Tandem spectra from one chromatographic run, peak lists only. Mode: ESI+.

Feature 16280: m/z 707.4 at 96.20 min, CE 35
mz = [689.4, 429.3, 688.4, 404.6, 349.9, 660.8, 643.5, 647.5, 661.4, 412.5, 649.4, 620.0, 639.5, 583.9, 592.4, 687.2, 341.0, 387.3, 438.7, 629.7, 411.5, 437.2]
intensity = [10000, 7661, 5581, 2385, 2018, 2015, 1892, 1885, 1771, 1749, 1689, 1674, 1670, 1650, 1566, 1461, 1368, 1337, 1329, 1259, 1194, 1169]

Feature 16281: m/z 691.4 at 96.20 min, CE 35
mz = [413.2, 519.3, 414.3, 520.5, 673.5]
intensity = [10000, 8481, 674, 423, 399]

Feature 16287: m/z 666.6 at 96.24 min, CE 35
mz = [648.4, 599.6, 635.6, 610.4, 578.9, 620.7, 649.3, 287.1, 554.4, 471.2, 402.6, 535.4, 596.4, 394.9, 510.5, 385.8, 309.2, 650.4, 622.0, 384.4, 317.2, 630.7]
intensity = [10000, 2759, 2695, 2371, 2325, 2321, 1810, 1776, 1534, 1451, 1271, 1226, 1205, 1113, 1027, 995, 984, 972, 910, 887, 862, 862]

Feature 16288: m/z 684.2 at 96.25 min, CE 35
mz = [429.0, 341.0, 355.0, 358.7, 625.6, 325.0, 221.0, 267.0, 665.6, 489.1, 281.1]
intensity = [10000, 5488, 1573, 618, 512, 460, 349, 316, 285, 234, 204]

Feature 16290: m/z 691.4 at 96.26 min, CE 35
mz = [413.2, 519.3, 520.3, 672.8, 414.3, 673.5]
intensity = [10000, 7300, 435, 421, 242, 223]

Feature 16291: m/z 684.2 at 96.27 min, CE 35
mz = [430.1, 431.0, 429.0, 341.1, 343.1, 342.0, 355.0, 489.3, 357.1, 667.6, 626.5, 360.8, 356.1, 649.9, 251.0, 325.1, 359.1, 283.1, 403.3, 633.6, 326.0, 359.8]
intensity = [10000, 9727, 8481, 5625, 4314, 3198, 2045, 1584, 1538, 1338, 1022, 735, 728, 696, 610, 599, 573, 549, 515, 430, 405, 397]

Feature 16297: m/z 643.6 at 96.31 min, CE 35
mz = [335.4, 625.4, 336.5, 330.9, 565.1, 308.4, 553.5, 611.2, 393.2, 390.7, 593.3, 613.4, 337.5, 221.0, 379.1, 355.5, 381.4, 539.0, 445.1, 585.6, 626.3, 607.3]
intensity = [10000, 5752, 5679, 980, 930, 842, 841, 819, 746, 735, 729, 726, 690, 680, 668, 620, 580, 567, 533, 511, 508, 492]

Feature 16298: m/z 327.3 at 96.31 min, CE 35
mz = [310.3, 250.1, 292.2, 309.7, 282.2, 214.1, 228.2, 128.9, 213.2, 130.0, 249.1, 155.1, 241.9, 143.0, 227.1, 268.1, 95.0, 144.0]
intensity = [10000, 940, 637, 619, 534, 503, 423, 421, 353, 255, 239, 238, 224, 218, 215, 213, 208, 205]

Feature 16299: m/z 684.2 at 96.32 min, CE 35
mz = [430.1, 429.0, 341.0, 342.1, 356.1, 355.0, 625.4, 281.0, 667.4, 221.1, 324.9, 643.0, 267.0, 626.4, 666.4, 325.9, 358.9, 359.7, 421.3, 391.0, 251.0, 490.2]
intensity = [10000, 9507, 7158, 4917, 1622, 1464, 1013, 971, 851, 835, 781, 726, 717, 706, 564, 553, 484, 413, 395, 375, 307, 291]

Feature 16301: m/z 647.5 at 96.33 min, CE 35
mz = [629.4, 367.4, 261.3, 573.5, 317.2, 591.3, 359.5, 311.1, 587.2, 601.2, 349.4, 611.6, 321.0, 243.3, 517.6, 309.3, 351.5, 598.7, 553.5, 548.3, 206.2, 378.2]
intensity = [10000, 8638, 5249, 3940, 2322, 2112, 1333, 1316, 1142, 988, 970, 942, 864, 834, 803, 801, 742, 736, 649, 625, 554, 516]

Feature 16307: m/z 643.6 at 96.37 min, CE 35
mz = [335.4, 625.4, 336.4, 608.1, 327.3, 597.2, 643.6, 593.8, 308.3, 611.3, 309.1, 607.0, 427.6, 570.7, 626.3, 361.0, 624.7, 337.7, 534.5, 455.5, 615.6, 206.6]
intensity = [10000, 4893, 2155, 809, 795, 698, 682, 657, 559, 544, 525, 467, 462, 452, 438, 406, 405, 365, 358, 337, 308, 294]

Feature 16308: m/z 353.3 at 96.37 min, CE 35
mz = [261.2, 335.3, 243.2, 279.2, 312.1, 177.1, 263.3, 173.2, 336.2, 317.2, 163.0, 137.0, 159.1, 122.9, 157.0, 201.1, 149.2, 135.1, 109.0, 121.0, 295.2, 187.1]
intensity = [10000, 3604, 3093, 833, 569, 546, 419, 411, 373, 364, 352, 341, 329, 323, 319, 304, 287, 263, 261, 254, 238, 214]

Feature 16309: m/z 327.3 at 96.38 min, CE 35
mz = [310.2, 250.2, 292.2, 282.2, 214.1, 228.1, 249.2, 129.9, 227.1, 128.9, 156.0, 144.0, 111.0, 143.0, 300.2]
intensity = [10000, 786, 617, 569, 513, 483, 366, 269, 258, 249, 233, 221, 220, 217, 212]

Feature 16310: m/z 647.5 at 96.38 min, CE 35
mz = [367.1, 629.6, 573.6, 261.3, 317.3, 369.4, 611.4, 591.3, 601.2, 571.3, 338.7, 321.0, 243.1, 395.1, 475.4, 623.7, 310.7, 619.5, 379.2, 585.3, 409.9, 460.9]
intensity = [10000, 9146, 5024, 3320, 3252, 2317, 1890, 1490, 1324, 1187, 925, 900, 870, 828, 762, 717, 714, 695, 649, 640, 640, 591]

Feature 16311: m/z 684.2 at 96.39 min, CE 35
mz = [431.0, 430.1, 429.0, 341.1, 343.0, 342.0, 356.3, 626.5, 355.2, 357.1, 667.5, 358.7, 668.4, 643.9, 266.9, 360.6, 281.1, 651.4, 325.1, 644.8, 326.9, 627.5]
intensity = [10000, 8452, 6128, 4504, 3669, 2395, 1324, 1163, 1069, 1007, 787, 728, 634, 568, 500, 453, 416, 411, 362, 356, 355, 324]

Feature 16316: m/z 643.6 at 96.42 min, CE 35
mz = [335.3, 336.4, 625.4, 626.2, 597.2, 600.7, 337.7, 607.4, 624.3, 627.2, 611.5, 379.4, 423.2, 449.5, 448.4, 247.2, 525.4, 392.9, 333.4, 322.5, 226.2, 514.3]
intensity = [10000, 5063, 3977, 1321, 842, 765, 729, 654, 649, 545, 522, 449, 435, 428, 427, 414, 388, 382, 377, 351, 341, 339]

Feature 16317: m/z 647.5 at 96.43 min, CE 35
mz = [629.4, 573.5, 367.3, 261.2, 611.5, 317.2, 647.7, 591.3, 537.3, 243.2, 369.3, 630.6, 517.5, 575.4, 617.7, 351.4, 325.2, 299.2, 311.2, 589.2, 359.3, 589.9]
intensity = [10000, 4854, 4504, 4106, 3223, 2883, 2021, 1863, 1704, 1354, 1183, 965, 930, 849, 800, 781, 695, 693, 684, 674, 651, 634]

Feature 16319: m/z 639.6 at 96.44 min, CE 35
mz = [621.4, 389.2, 406.8, 387.3, 371.4, 611.4, 369.4, 607.2, 622.3, 249.2, 333.5, 579.4, 449.2, 419.1, 417.4, 319.4, 561.3, 404.7, 577.3, 205.0, 301.0, 572.4]
intensity = [10000, 8813, 7681, 4192, 2473, 2328, 1570, 1522, 1361, 919, 791, 741, 732, 688, 522, 485, 484, 477, 434, 431, 429, 426]

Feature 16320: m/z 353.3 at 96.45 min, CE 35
mz = [261.2, 335.2, 243.2, 279.2, 149.1, 173.1, 156.9, 135.1, 263.2, 312.2, 317.3, 297.1, 311.2, 147.1, 163.1, 161.0, 177.1, 336.2, 159.0, 121.1, 175.0, 136.9]
intensity = [10000, 3735, 2620, 888, 591, 500, 492, 490, 451, 357, 351, 340, 338, 319, 305, 303, 280, 278, 254, 242, 240, 240]

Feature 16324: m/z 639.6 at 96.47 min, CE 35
mz = [389.2, 621.4, 406.9, 387.0, 371.2, 369.2, 611.4, 218.9, 622.3, 345.4, 603.5, 550.6, 404.6, 281.2, 343.0, 461.3, 505.1, 528.2, 597.3, 204.9, 567.6, 249.2]
intensity = [10000, 9639, 4875, 4250, 2644, 2062, 1995, 1819, 1256, 972, 934, 804, 729, 712, 704, 703, 604, 598, 596, 580, 565, 554]

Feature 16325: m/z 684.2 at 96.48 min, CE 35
mz = [430.9, 429.0, 430.0, 341.0, 342.0, 343.0, 357.1, 355.1, 356.1, 626.5, 667.3, 667.9, 269.0, 609.5, 645.2, 651.8, 297.0, 222.0, 489.4, 640.0, 385.1, 267.0]
intensity = [10000, 8965, 8579, 5166, 4182, 3479, 2129, 1770, 1172, 1049, 916, 846, 579, 557, 523, 503, 450, 431, 431, 412, 385, 385]

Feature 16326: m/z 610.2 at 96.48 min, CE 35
mz = [355.1, 267.0, 281.0, 221.1, 592.4, 371.0, 591.4, 593.3, 284.8, 265.0, 488.7, 577.2, 415.0]
intensity = [10000, 1882, 1171, 850, 679, 654, 506, 384, 302, 253, 243, 232, 216]

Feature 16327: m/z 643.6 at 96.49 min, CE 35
mz = [459.3, 336.5, 626.3, 335.6, 627.2, 337.4, 371.2, 584.5, 410.9, 373.1, 221.1, 483.4, 595.4, 309.1, 535.3, 223.3, 327.2, 577.4, 612.4, 397.1, 511.0, 460.1]
intensity = [10000, 5908, 3945, 2749, 2642, 2147, 1442, 1289, 1282, 1146, 964, 906, 803, 746, 701, 695, 682, 671, 666, 663, 630, 610]

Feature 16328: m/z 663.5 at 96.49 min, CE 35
mz = [607.3, 551.3, 495.3, 645.5, 327.3, 644.5]
intensity = [10000, 4885, 472, 374, 311, 200]

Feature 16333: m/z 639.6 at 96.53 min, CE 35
mz = [389.3, 621.4, 406.8, 371.2, 551.7, 611.5, 387.1, 579.2, 607.4, 205.0, 284.2, 610.1, 565.2, 373.2, 596.8, 535.3, 567.5, 597.7, 369.1, 404.9, 561.4, 283.3]
intensity = [10000, 9468, 4094, 2065, 2006, 1980, 1490, 1205, 1151, 812, 706, 702, 676, 641, 590, 550, 535, 531, 519, 515, 493, 486]

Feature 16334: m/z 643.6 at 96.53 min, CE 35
mz = [459.2, 626.4, 335.5, 336.4, 337.4, 221.2, 364.4, 469.3, 609.2, 414.8, 627.4, 339.2, 415.5, 595.1, 440.4, 443.8, 340.2, 608.2, 353.3, 491.5, 568.1, 592.6]
intensity = [10000, 3982, 3196, 1969, 1681, 895, 792, 674, 623, 616, 584, 580, 522, 499, 480, 438, 427, 420, 411, 395, 393, 383]

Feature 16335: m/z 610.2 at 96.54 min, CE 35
mz = [355.1, 266.9, 281.0, 221.0, 592.5, 576.8, 591.3, 370.7, 284.9, 415.0, 489.0, 251.0, 549.5, 265.3, 298.5]
intensity = [10000, 2039, 1316, 618, 587, 467, 445, 369, 364, 316, 265, 253, 243, 230, 209]

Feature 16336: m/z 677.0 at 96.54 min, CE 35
mz = [659.0, 427.4, 631.6, 609.2, 618.8, 519.1, 658.2, 424.3, 626.8, 614.3, 433.3, 616.4, 660.4, 449.7, 245.1, 332.4, 264.3, 324.4, 341.2, 551.5, 490.9, 482.4]
intensity = [10000, 9922, 9355, 8164, 7632, 6528, 6470, 5605, 5059, 4292, 4211, 4111, 3906, 3821, 3757, 3513, 3445, 3440, 3235, 3235, 3181, 3167]

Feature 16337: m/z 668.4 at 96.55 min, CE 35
mz = [650.4, 401.2, 649.4, 287.0, 430.1, 632.3, 310.2, 555.4, 608.1, 622.2, 288.1, 442.6, 387.5, 277.4, 446.4, 283.4, 601.3, 470.5, 596.1, 585.7, 633.2, 630.5]
intensity = [10000, 8350, 5581, 3735, 2944, 2268, 2172, 2131, 1995, 1979, 1710, 1692, 1625, 1434, 1370, 1309, 1235, 1140, 1123, 1121, 1118, 1097]

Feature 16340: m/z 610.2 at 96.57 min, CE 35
mz = [355.0, 267.0, 281.1, 592.4, 591.3, 221.0, 285.0, 549.3, 371.1, 415.2, 489.0, 249.1, 550.4, 576.6, 593.3, 421.5, 339.1]
intensity = [10000, 2084, 957, 876, 701, 598, 540, 442, 441, 349, 275, 272, 257, 256, 252, 214, 205]

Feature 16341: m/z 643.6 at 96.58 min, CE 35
mz = [459.2, 335.5, 336.5, 627.4, 625.9, 337.3, 371.2, 591.2, 309.4, 612.4, 221.1, 581.3, 503.4, 270.5, 577.2, 626.7, 606.0, 267.3, 575.3, 475.2, 613.4, 527.4]
intensity = [10000, 3608, 3215, 2294, 1409, 1285, 806, 743, 613, 576, 480, 473, 455, 450, 435, 373, 355, 349, 333, 332, 328, 322]

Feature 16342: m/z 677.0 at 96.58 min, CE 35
mz = [659.4, 658.3, 645.2, 542.8, 327.2, 549.0, 640.8, 462.2, 503.2, 528.8, 523.5, 605.4, 423.3, 395.3, 488.9, 495.0, 631.3, 497.1, 621.0, 616.4, 329.1, 561.1]
intensity = [10000, 6616, 5718, 3796, 3286, 3127, 3110, 2568, 2500, 2500, 2283, 2251, 2218, 2040, 1930, 1901, 1870, 1714, 1689, 1604, 1512, 1466]

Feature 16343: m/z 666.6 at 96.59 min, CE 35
mz = [401.1, 650.6, 632.3, 587.4, 345.1, 633.3, 619.2, 287.1, 197.1, 637.3, 658.9, 577.0, 639.8, 311.2, 581.5, 387.4, 482.5, 462.4, 386.7, 309.2, 397.0, 245.6]
intensity = [10000, 3250, 2406, 2094, 1558, 1534, 1320, 1249, 1248, 1191, 1168, 1155, 1130, 1030, 1008, 989, 970, 920, 884, 861, 827, 826]

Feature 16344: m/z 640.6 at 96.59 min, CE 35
mz = [622.3, 333.4, 390.2, 408.0, 389.3, 447.4, 388.4, 387.2, 608.7, 623.2, 406.9, 371.3, 335.5, 612.6, 533.4, 531.6, 609.5, 542.3, 577.7, 386.3, 517.9, 369.3]
intensity = [10000, 6201, 3774, 3398, 2773, 2759, 2029, 1968, 1964, 1694, 1583, 1547, 1395, 1232, 1171, 960, 930, 856, 785, 740, 643, 630]

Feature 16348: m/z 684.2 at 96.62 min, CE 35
mz = [429.1, 341.0, 355.1, 325.1, 266.9, 625.5, 358.7, 665.5, 207.1, 221.0, 250.8, 445.1, 280.9, 642.8]
intensity = [10000, 4641, 1804, 736, 523, 499, 414, 317, 294, 284, 276, 257, 238, 229]

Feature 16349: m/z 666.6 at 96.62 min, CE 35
mz = [649.5, 287.1, 535.1, 625.5, 600.5, 429.0, 374.9, 493.9, 572.7, 353.1, 630.1, 357.2, 521.3, 401.3, 648.9, 650.7, 399.5, 461.3, 503.3, 515.3, 514.0, 378.6]
intensity = [10000, 4573, 3984, 2866, 2856, 1827, 1713, 1521, 1512, 1278, 1272, 1254, 1216, 1159, 1147, 1099, 1092, 1075, 1026, 993, 976, 975]

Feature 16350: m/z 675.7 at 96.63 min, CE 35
mz = [657.5, 466.2, 639.5, 510.3, 555.1, 515.5, 646.7, 555.9, 485.1, 634.2, 662.0, 457.1, 395.5, 327.3, 421.3, 351.2, 495.3, 501.5, 671.2, 360.4, 203.2, 521.3]
intensity = [10000, 5093, 3362, 2563, 2340, 2312, 2189, 2139, 2134, 1871, 1838, 1810, 1771, 1736, 1671, 1626, 1626, 1626, 1626, 1591, 1541, 1483]

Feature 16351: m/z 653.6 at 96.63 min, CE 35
mz = [635.5, 383.4, 389.4, 387.2, 332.9, 403.3, 401.2, 610.3, 425.3, 545.3, 599.4, 439.4, 200.9, 243.0, 537.5, 579.4, 471.4, 617.2, 611.4, 443.2, 563.2, 623.5]
intensity = [10000, 1666, 1042, 930, 770, 644, 599, 511, 476, 462, 462, 447, 427, 390, 375, 354, 350, 335, 333, 315, 312, 281]

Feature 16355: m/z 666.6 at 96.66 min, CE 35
mz = [648.6, 287.1, 533.4, 610.4, 535.1, 609.4, 607.4, 649.7, 355.2, 577.3, 623.0, 525.7, 644.1, 617.2, 635.2, 361.4, 578.3, 650.3, 445.0, 400.8, 407.0, 328.4]
intensity = [10000, 7046, 3059, 2488, 2368, 1882, 1824, 1798, 1638, 1575, 1527, 1311, 1302, 1300, 1268, 1218, 1215, 1191, 1136, 1135, 1135, 1114]

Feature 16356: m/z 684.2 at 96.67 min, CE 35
mz = [429.0, 341.0, 355.1, 325.1, 358.7, 665.5, 281.1, 221.0, 250.9]
intensity = [10000, 5796, 1997, 1228, 758, 483, 324, 308, 229]

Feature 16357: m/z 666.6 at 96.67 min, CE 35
mz = [287.1, 649.5, 535.2, 311.5, 469.4, 621.5, 439.4, 369.3, 411.2, 401.3, 520.1, 517.2, 519.2, 585.7, 619.6, 623.4, 419.0, 288.0, 650.3, 658.0, 360.3, 579.4]
intensity = [10000, 6924, 3718, 3174, 3164, 2434, 1715, 1661, 1464, 1290, 1209, 1183, 1177, 1155, 1087, 1082, 1047, 1046, 966, 953, 946, 835]

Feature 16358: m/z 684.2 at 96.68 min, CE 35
mz = [429.0, 430.0, 341.0, 342.1, 355.0, 356.0, 625.3, 358.8, 667.6, 326.0, 281.0, 667.0, 643.2, 325.1, 221.1, 267.1, 282.2, 391.0, 490.1, 446.0, 373.2, 489.3]
intensity = [10000, 8140, 5205, 3977, 2313, 1577, 1294, 1205, 828, 557, 524, 490, 482, 471, 466, 443, 442, 404, 402, 374, 340, 338]

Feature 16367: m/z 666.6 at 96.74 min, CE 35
mz = [648.3, 287.2, 535.1, 608.5, 649.3, 632.4, 592.2, 617.2, 519.3, 344.3, 610.3, 606.3, 434.5, 637.5, 270.4, 311.6, 635.1, 584.0, 620.2, 576.4, 536.0, 563.4]
intensity = [10000, 5454, 4885, 2188, 1871, 1742, 1263, 1126, 1094, 912, 872, 856, 844, 836, 814, 804, 752, 724, 715, 708, 682, 660]

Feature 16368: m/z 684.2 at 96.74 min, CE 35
mz = [429.1, 341.1, 355.0, 325.2, 625.5, 358.7, 281.0, 251.0, 267.0]
intensity = [10000, 4924, 2502, 668, 525, 441, 386, 383, 345]

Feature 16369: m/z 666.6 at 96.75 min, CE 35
mz = [649.5, 287.0, 535.1, 637.5, 581.0, 324.9, 626.1, 607.4, 373.0, 429.1, 650.5, 417.3, 319.2, 405.3, 419.2, 281.2, 580.0, 310.7, 348.1, 639.6, 355.3, 590.2]
intensity = [10000, 7544, 4226, 3806, 3096, 1954, 1821, 1760, 1711, 1654, 1405, 1232, 924, 869, 839, 807, 773, 765, 658, 648, 634, 617]

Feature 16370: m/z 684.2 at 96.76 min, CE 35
mz = [429.0, 430.0, 341.0, 342.0, 355.1, 356.1, 625.5, 358.5, 326.1, 325.0, 266.9, 642.3, 643.2, 643.9, 281.0, 221.0, 667.4, 666.7, 250.9, 373.3, 445.0, 359.5]
intensity = [10000, 7178, 6167, 3110, 1487, 1002, 909, 623, 567, 545, 479, 459, 423, 339, 333, 330, 321, 292, 290, 259, 259, 249]

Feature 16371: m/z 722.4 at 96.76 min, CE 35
mz = [441.1, 345.2, 363.2, 703.9, 423.1, 442.4, 686.2, 237.1, 521.6, 704.9, 327.1, 309.2, 249.1, 661.4, 663.6, 559.6, 689.3, 687.3, 351.5, 641.3, 279.4, 660.6]
intensity = [10000, 1693, 1215, 1144, 1017, 991, 685, 609, 577, 569, 539, 468, 439, 402, 392, 370, 357, 351, 323, 313, 310, 309]

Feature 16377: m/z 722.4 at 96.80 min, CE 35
mz = [441.1, 345.3, 363.2, 333.2, 686.8, 705.5, 485.6, 381.2, 704.3, 327.2, 246.9, 662.8, 647.2, 405.1, 279.2, 460.4, 508.4, 632.8]
intensity = [10000, 1191, 743, 494, 429, 419, 372, 359, 343, 337, 326, 326, 316, 264, 248, 229, 229, 203]

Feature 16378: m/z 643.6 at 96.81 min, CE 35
mz = [335.4, 336.5, 625.4, 308.1, 584.3, 599.3, 450.8, 273.0, 339.4, 372.0, 439.3, 469.4, 505.4, 564.2, 376.1, 355.9, 626.4, 267.2, 224.1, 209.0, 513.3, 576.3]
intensity = [10000, 3660, 2581, 1215, 698, 630, 421, 420, 414, 402, 353, 348, 345, 344, 325, 324, 323, 317, 299, 293, 292, 285]

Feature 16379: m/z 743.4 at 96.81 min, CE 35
mz = [724.4, 725.6, 563.4, 685.6, 467.5, 706.6, 455.2, 699.8, 683.6, 376.9, 497.2, 415.5, 677.5, 393.3, 675.5, 549.7, 363.6, 711.4, 511.3, 536.8, 291.5, 611.1]
intensity = [10000, 6714, 6479, 2761, 2380, 2167, 1849, 1497, 1367, 1305, 1267, 1171, 1170, 1157, 1127, 1082, 1072, 1066, 1039, 1030, 1015, 1003]

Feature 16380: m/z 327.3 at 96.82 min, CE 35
mz = [310.2, 250.2, 282.2, 292.2, 228.2, 214.1, 129.0, 130.0, 227.5, 213.2, 249.5, 297.2]
intensity = [10000, 698, 550, 473, 467, 454, 415, 307, 275, 265, 229, 222]

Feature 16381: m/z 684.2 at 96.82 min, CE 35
mz = [429.0, 430.0, 341.0, 342.1, 355.0, 356.1, 358.6, 267.0, 325.0, 281.0, 445.0, 625.5, 359.7, 626.6, 251.0, 642.5, 666.5, 667.5, 207.0, 326.0, 295.0, 643.5]
intensity = [10000, 7119, 5352, 2778, 1864, 1337, 1154, 876, 772, 617, 555, 536, 490, 477, 448, 415, 415, 405, 312, 297, 280, 224]

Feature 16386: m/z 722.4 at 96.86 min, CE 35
mz = [441.0, 345.2, 333.3, 363.3, 237.1, 423.0, 317.2, 686.7, 247.1, 467.2, 633.5, 405.0, 362.4, 235.3, 452.6, 705.6]
intensity = [10000, 1537, 898, 880, 709, 549, 485, 405, 319, 315, 313, 267, 245, 234, 218, 205]

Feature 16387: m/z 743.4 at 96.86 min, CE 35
mz = [724.6, 563.4, 725.5, 471.3, 693.4, 449.3, 561.4, 562.6, 387.2, 707.9, 694.4, 611.1, 698.5, 639.4, 675.5, 545.2, 657.7, 477.4, 523.0, 595.3, 417.5, 664.5]
intensity = [10000, 8921, 5176, 2842, 2673, 2656, 2644, 2319, 2209, 2186, 1824, 1744, 1744, 1698, 1647, 1493, 1449, 1230, 1149, 1100, 1074, 1072]

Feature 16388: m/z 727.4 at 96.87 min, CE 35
mz = [481.3, 463.3, 482.3, 464.4, 709.3, 287.2, 421.4, 319.3, 708.4]
intensity = [10000, 6274, 1183, 539, 457, 358, 326, 250, 248]

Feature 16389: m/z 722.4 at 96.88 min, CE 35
mz = [441.0, 442.1, 687.1, 705.3, 704.6, 706.2, 688.2, 327.3, 663.4, 607.1, 345.4, 364.1, 557.3, 333.3, 666.5, 665.5, 346.3, 323.3, 385.2, 679.8, 363.4, 334.3]
intensity = [10000, 8047, 3191, 3118, 2617, 2251, 1863, 1667, 1636, 1400, 1290, 1124, 1061, 969, 911, 863, 837, 752, 673, 664, 629, 617]

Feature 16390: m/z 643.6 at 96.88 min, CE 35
mz = [335.4, 336.4, 625.3, 626.2, 611.2, 585.4, 633.8, 609.0, 479.7, 455.1, 225.0, 569.5, 591.6, 308.3]
intensity = [10000, 1979, 1315, 721, 564, 423, 396, 309, 282, 237, 228, 218, 209, 204]

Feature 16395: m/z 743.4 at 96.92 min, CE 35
mz = [725.5, 563.2, 724.8, 527.6, 305.1, 699.5, 327.2, 707.0, 573.4, 444.0, 640.2, 487.2, 467.4, 456.9, 561.6, 523.3, 455.4, 433.2, 626.4, 657.4, 629.4, 684.6]
intensity = [10000, 6450, 3904, 3655, 3459, 3303, 2040, 2014, 1881, 1829, 1829, 1709, 1646, 1516, 1436, 1390, 1359, 1337, 1306, 1287, 1284, 1282]

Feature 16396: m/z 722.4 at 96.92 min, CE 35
mz = [441.0, 442.1, 687.8, 705.1, 687.0, 345.1, 705.7, 643.9, 363.4, 346.1, 246.8, 468.4, 495.5, 422.8, 676.9, 674.5, 309.2, 418.8, 316.0, 577.6, 333.0, 678.1]
intensity = [10000, 5713, 2078, 1804, 1641, 1619, 1394, 1065, 955, 810, 765, 744, 735, 706, 634, 549, 546, 545, 509, 465, 463, 443]

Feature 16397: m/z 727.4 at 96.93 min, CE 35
mz = [481.3, 463.3, 482.3, 464.3, 709.3, 391.3, 287.0, 269.1]
intensity = [10000, 5356, 754, 440, 375, 304, 253, 252]

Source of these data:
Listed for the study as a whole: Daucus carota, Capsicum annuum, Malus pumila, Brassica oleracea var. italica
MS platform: LTQ-FT (Thermo Fisher Scientific)
Sample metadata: isolate: KDRI2022_SE62_KP008; organism: Capsicum annuum; tissue: fruit
Data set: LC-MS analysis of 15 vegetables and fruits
